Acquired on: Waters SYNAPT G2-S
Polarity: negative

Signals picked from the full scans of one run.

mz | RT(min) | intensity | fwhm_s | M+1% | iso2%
637.128 | 4.55 | 3.5e2 | 21 | - | -
107.049 | 4.55 | 2.9e2 | 23 | - | -
513.225 | 4.55 | 2.5e2 | 5 | - | -
189.002 | 4.55 | 2.4e2 | 14 | - | -
473.065 | 4.56 | 3.9e3 | 7 | 20 | -
383.166 | 4.56 | 3.5e3 | 6 | 22 | -
455.269 | 4.56 | 1.7e3 | 5 | - | -
171.101 | 4.56 | 1.7e3 | 6 | - | -
297.037 | 4.56 | 1.3e3 | 7 | - | -
231.122 | 4.56 | 1.2e3 | 10 | - | -
319.136 | 4.56 | 1.0e3 | 6 | 20 | -
431.185 | 4.56 | 1.0e3 | 6 | 21 | -
267.121 | 4.56 | 8.5e2 | 6 | - | -
363.160 | 4.56 | 8.0e2 | 6 | - | -
317.193 | 4.56 | 5.7e2 | 6 | - | -
539.220 | 4.56 | 4.9e2 | 5 | - | -
265.116 | 4.56 | 3.8e2 | 11 | - | -
442.110 | 4.56 | 3.6e2 | 5 | - | -
360.144 | 4.56 | 2.6e2 | 7 | - | -
257.079 | 4.56 | 2.4e2 | 4 | - | -
142.123 | 4.58 | 3.7e3 | 5 | - | -
435.217 | 4.58 | 3.6e3 | 5 | 23 | -
505.091 | 4.58 | 3.2e3 | 6 | 27 | -
598.291 | 4.58 | 1.7e3 | 5 | - | -
411.185 | 4.58 | 1.5e3 | 4 | - | -
329.063 | 4.58 | 1.4e3 | 5 | 21 | -
265.103 | 4.58 | 4.2e2 | 14 | - | -
313.162 | 4.58 | 3.6e2 | 11 | - | -
259.025 | 4.58 | 2.5e2 | 14 | - | -
254.098 | 4.61 | 2.4e3 | 6 | 16 | -
316.068 | 4.61 | 1.5e3 | 6 | - | -
295.126 | 4.61 | 8.1e2 | 7 | - | -
397.147 | 4.61 | 4.5e2 | 8 | - | -
289.162 | 4.61 | 3.6e2 | 12 | - | -
393.149 | 4.61 | 3.6e2 | 6 | - | -
427.149 | 4.61 | 3.2e2 | 5 | - | -
379.137 | 4.61 | 3.1e2 | 8 | - | -
116.928 | 4.61 | 2.7e2 | 32 | - | -
411.196 | 4.61 | 2.5e2 | 15 | - | -
254.137 | 4.63 | 2.6e3 | 6 | 24 | -
